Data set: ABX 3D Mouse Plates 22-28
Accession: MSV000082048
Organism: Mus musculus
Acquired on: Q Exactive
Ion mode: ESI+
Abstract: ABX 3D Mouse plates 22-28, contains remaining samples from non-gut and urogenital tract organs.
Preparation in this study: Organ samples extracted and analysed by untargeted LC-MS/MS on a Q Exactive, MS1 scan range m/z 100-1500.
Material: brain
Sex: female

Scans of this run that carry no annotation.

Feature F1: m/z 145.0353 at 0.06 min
[55.935, 13]
[60.987, 13]
[72.937, 10]
[78.997, 16]
[84.960, 106]
[97.007, 72]
[104.009, 47]
[118.967, 16]
[121.966, 109]
[122.019, 1000]
[126.956, 39]
[145.035, 16]

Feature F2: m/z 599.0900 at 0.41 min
[50.048, 27]
[133.068, 35]
[216.978, 748]
[335.006, 1000]
[367.826, 41]
[419.033, 37]
[467.051, 203]
[574.492, 38]
[585.823, 44]

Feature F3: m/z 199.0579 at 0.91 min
[74.097, 1000]
[84.960, 93]
[100.076, 324]
[176.981, 267]
[199.058, 57]

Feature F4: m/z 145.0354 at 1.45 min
[62.930, 13]
[72.081, 53]
[78.997, 14]
[84.960, 111]
[97.008, 58]
[98.987, 12]
[102.971, 12]
[103.955, 12]
[104.009, 38]
[121.966, 106]
[122.019, 1000]
[126.956, 15]
[145.035, 30]

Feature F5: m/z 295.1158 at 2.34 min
[84.081, 133]
[85.027, 72]
[86.097, 105]
[114.093, 63]
[129.102, 80]
[230.196, 60]
[261.832, 64]
[269.877, 75]
[277.732, 62]
[278.938, 61]
[295.115, 1000]

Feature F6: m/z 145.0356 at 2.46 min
[62.930, 21]
[72.081, 25]
[78.997, 33]
[84.960, 108]
[97.008, 58]
[103.956, 29]
[104.009, 57]
[117.070, 24]
[121.966, 138]
[122.019, 1000]
[145.036, 28]

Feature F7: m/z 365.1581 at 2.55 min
[70.066, 101]
[72.081, 96]
[84.045, 64]
[84.081, 95]
[86.097, 144]
[88.887, 57]
[129.102, 70]
[301.740, 62]
[365.157, 1000]

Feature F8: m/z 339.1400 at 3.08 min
[155.024, 57]
[193.232, 60]
[232.966, 66]
[307.115, 79]
[321.130, 75]
[339.143, 1000]

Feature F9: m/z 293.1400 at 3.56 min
[62.892, 41]
[67.071, 44]
[183.801, 49]
[275.128, 148]
[293.136, 1000]

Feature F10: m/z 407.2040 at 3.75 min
[62.941, 15]
[85.118, 19]
[195.063, 109]
[407.204, 1000]

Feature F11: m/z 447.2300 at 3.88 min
[86.096, 1000]
[102.888, 827]
[185.124, 820]
[323.404, 915]
[405.232, 982]

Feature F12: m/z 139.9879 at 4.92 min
[56.943, 11]
[56.965, 62]
[57.935, 189]
[67.935, 20]
[72.938, 22]
[74.097, 74]
[98.961, 99]
[113.964, 15]
[116.972, 1000]
[117.976, 13]
[126.967, 14]
[139.988, 43]

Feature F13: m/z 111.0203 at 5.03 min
[57.935, 13]
[69.934, 23]
[70.942, 95]
[70.958, 58]
[77.999, 57]
[78.999, 49]
[79.997, 11]
[87.004, 182]
[88.004, 1000]
[88.953, 34]
[88.968, 15]
[89.002, 243]
[97.010, 354]
[98.007, 87]
[106.015, 10]

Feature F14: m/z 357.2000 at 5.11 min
[66.951, 8]
[67.906, 7]
[115.964, 50]
[198.160, 9]
[275.955, 11]
[339.194, 134]
[357.204, 1000]

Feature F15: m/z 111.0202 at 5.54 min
[57.935, 13]
[69.934, 19]
[70.942, 66]
[70.958, 56]
[77.999, 44]
[78.999, 41]
[87.004, 152]
[88.004, 1000]
[88.952, 20]
[88.968, 14]
[89.002, 230]
[97.010, 306]
[98.007, 86]
[106.015, 11]

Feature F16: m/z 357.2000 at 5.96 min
[115.964, 365]
[133.975, 69]
[249.110, 129]
[339.230, 133]
[357.204, 1000]

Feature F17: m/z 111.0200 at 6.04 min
[57.935, 14]
[69.934, 11]
[70.942, 30]
[70.958, 37]
[77.999, 24]
[78.999, 48]
[79.997, 12]
[87.004, 88]
[88.004, 1000]
[88.968, 11]
[89.002, 201]
[97.010, 302]
[98.007, 66]

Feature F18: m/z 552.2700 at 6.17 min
[70.029, 30]
[81.070, 32]
[88.039, 1000]
[95.085, 20]
[98.984, 29]
[107.085, 21]
[109.101, 21]
[129.070, 20]
[145.101, 35]
[155.010, 75]
[212.948, 31]
[213.939, 30]
[215.957, 131]
[217.952, 26]
[271.938, 89]
[271.984, 190]
[273.977, 74]
[300.827, 20]
[311.240, 26]
[313.273, 32]
[451.179, 24]
[540.814, 21]

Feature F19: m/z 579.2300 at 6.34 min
[55.935, 31]
[57.070, 23]
[72.937, 29]
[86.097, 114]
[104.107, 41]
[125.000, 28]
[184.074, 1000]
[195.947, 118]
[212.949, 94]
[215.913, 91]
[238.964, 33]
[240.943, 32]
[268.974, 53]
[271.938, 149]
[336.176, 95]
[337.180, 35]
[339.290, 110]
[459.179, 50]
[460.192, 102]
[472.168, 51]
[490.178, 42]
[533.217, 33]

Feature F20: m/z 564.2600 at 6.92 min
[99.044, 253]
[104.107, 75]
[181.053, 102]
[195.051, 70]
[195.070, 104]
[213.941, 300]
[214.006, 74]
[215.957, 677]
[228.941, 121]
[271.983, 1000]
[306.988, 74]
[364.260, 131]
[423.310, 294]
[503.210, 123]

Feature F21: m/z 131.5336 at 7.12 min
[57.935, 43]
[62.930, 24]
[71.930, 91]
[72.938, 73]
[78.999, 46]
[87.004, 58]
[88.004, 1000]
[89.002, 261]
[89.940, 103]
[90.903, 25]
[90.948, 27]
[97.010, 350]
[98.007, 93]
[100.014, 18]
[107.950, 85]
[111.020, 26]
[113.964, 66]
[115.964, 199]
[116.972, 76]
[117.960, 43]
[121.966, 22]
[125.961, 68]

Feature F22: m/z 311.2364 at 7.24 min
[52.032, 62]
[81.070, 94]
[97.101, 75]
[165.130, 87]
[199.149, 128]
[293.226, 427]
[311.235, 1000]

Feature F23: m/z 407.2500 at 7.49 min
[86.096, 209]
[113.000, 401]
[169.026, 1000]
[232.863, 53]
[268.241, 57]
[285.136, 69]
[313.206, 418]

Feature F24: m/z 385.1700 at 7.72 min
[131.000, 186]
[140.985, 385]
[143.000, 203]
[155.001, 149]
[157.016, 129]
[167.000, 136]
[170.995, 350]
[174.990, 373]
[177.020, 139]
[185.011, 255]
[186.989, 130]
[189.006, 1000]
[190.999, 141]
[191.037, 142]
[197.011, 141]
[201.005, 151]
[203.021, 159]
[209.011, 211]
[211.027, 279]
[215.020, 182]
[223.027, 176]
[385.168, 908]

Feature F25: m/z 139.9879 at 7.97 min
[56.965, 10]
[57.935, 179]
[72.937, 13]
[74.097, 60]
[98.961, 107]
[116.972, 1000]
[126.967, 13]
[139.988, 50]

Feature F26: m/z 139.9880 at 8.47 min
[57.935, 162]
[72.937, 14]
[74.097, 61]
[98.961, 99]
[116.972, 1000]
[117.976, 12]
[126.968, 13]
[139.988, 48]

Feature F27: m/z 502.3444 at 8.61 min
[77.874, 67]
[79.952, 75]
[236.902, 74]
[289.098, 90]
[329.807, 91]
[335.751, 76]
[345.161, 458]
[401.223, 1000]
[402.224, 87]
[427.289, 80]
[457.286, 542]

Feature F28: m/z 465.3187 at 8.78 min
[57.071, 36]
[71.929, 32]
[125.021, 39]
[154.130, 44]
[168.869, 36]
[188.963, 32]
[341.198, 38]
[341.305, 130]
[359.207, 62]
[449.702, 55]
[465.318, 1000]

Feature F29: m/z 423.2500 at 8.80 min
[116.972, 287]
[116.985, 212]
[131.000, 245]
[143.000, 234]
[145.016, 359]
[157.016, 202]
[158.995, 478]
[167.037, 233]
[173.011, 669]
[174.990, 705]
[177.006, 551]
[181.053, 201]
[185.010, 302]
[187.027, 262]
[189.006, 1000]
[195.068, 213]
[199.027, 253]
[203.022, 263]
[237.115, 204]
[341.198, 723]
[359.210, 911]
[377.219, 342]

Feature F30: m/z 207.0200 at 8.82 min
[84.946, 10]
[113.964, 11]
[115.964, 1000]
[116.973, 39]
[133.975, 222]
[148.087, 21]
[156.990, 44]
[165.114, 14]
[165.991, 56]
[184.001, 115]

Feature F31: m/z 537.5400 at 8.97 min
[53.983, 49]
[56.925, 49]
[63.961, 41]
[151.031, 54]
[281.295, 283]
[282.279, 1000]
[299.305, 265]
[310.073, 56]
[445.966, 62]

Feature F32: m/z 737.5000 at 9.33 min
[86.097, 137]
[95.086, 22]
[125.000, 27]
[130.878, 21]
[184.074, 1000]
[185.077, 312]
[186.078, 131]
[201.144, 23]
[244.153, 26]

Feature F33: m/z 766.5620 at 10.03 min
[81.105, 230]
[117.074, 226]
[203.053, 325]
[242.791, 236]
[437.991, 257]
[484.324, 1000]
[485.304, 358]
[637.351, 267]

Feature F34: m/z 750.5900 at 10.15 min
[166.072, 36]
[203.053, 142]
[250.836, 50]
[750.587, 1000]

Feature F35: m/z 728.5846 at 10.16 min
[54.026, 64]
[64.888, 60]
[74.968, 67]
[107.915, 75]
[110.911, 82]
[249.083, 83]
[264.268, 1000]
[341.306, 171]
[590.828, 108]
[677.775, 92]

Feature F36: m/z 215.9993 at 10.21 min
[56.963, 55]
[83.941, 62]
[87.977, 1000]
[173.989, 340]

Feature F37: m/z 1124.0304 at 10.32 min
[83.021, 40]
[190.059, 49]
[243.873, 43]
[399.849, 48]
[560.502, 924]
[561.509, 72]
[586.518, 1000]
[587.521, 166]
[1081.867, 55]

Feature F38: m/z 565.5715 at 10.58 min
[118.897, 67]
[234.046, 63]
[252.270, 154]
[264.269, 625]
[265.272, 80]
[281.295, 345]
[282.279, 901]
[283.281, 108]
[299.306, 126]
[309.328, 233]
[310.310, 1000]
[327.337, 88]
[489.516, 80]

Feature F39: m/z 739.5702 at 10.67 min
[71.086, 37]
[82.065, 37]
[102.073, 31]
[132.106, 39]
[196.136, 33]
[203.053, 45]
[205.144, 34]
[264.269, 1000]
[265.272, 378]
[293.304, 40]
[739.569, 359]

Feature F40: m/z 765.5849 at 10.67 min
[59.014, 42]
[155.075, 50]
[252.268, 43]
[262.253, 352]
[263.257, 59]
[264.269, 1000]
[265.272, 336]
[349.710, 48]
[359.857, 48]
[394.725, 51]
[646.739, 54]
[765.581, 304]

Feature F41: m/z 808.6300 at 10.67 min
[95.086, 28]
[118.122, 25]
[201.074, 27]
[250.255, 45]
[252.270, 40]
[262.253, 568]
[264.269, 1000]
[265.273, 51]
[282.279, 114]
[414.178, 28]
[808.620, 60]

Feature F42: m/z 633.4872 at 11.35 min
[71.074, 41]
[264.269, 580]
[265.272, 1000]
[266.275, 282]
[301.141, 53]

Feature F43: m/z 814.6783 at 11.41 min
[52.974, 41]
[252.269, 108]
[264.269, 1000]
[265.271, 426]
[266.274, 84]
[567.798, 58]
[631.487, 70]
[712.307, 64]
[715.455, 60]

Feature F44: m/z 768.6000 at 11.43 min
[81.070, 25]
[82.065, 35]
[93.053, 22]
[95.085, 27]
[252.269, 52]
[253.272, 55]
[257.862, 23]
[264.269, 1000]
[265.272, 771]
[266.275, 152]
[282.279, 96]
[283.282, 95]
[414.657, 25]
[768.593, 34]

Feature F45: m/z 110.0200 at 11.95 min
[72.937, 35]
[77.999, 362]
[86.006, 27]
[87.004, 1000]
[88.004, 148]
[90.948, 30]
[96.009, 31]
[97.010, 32]
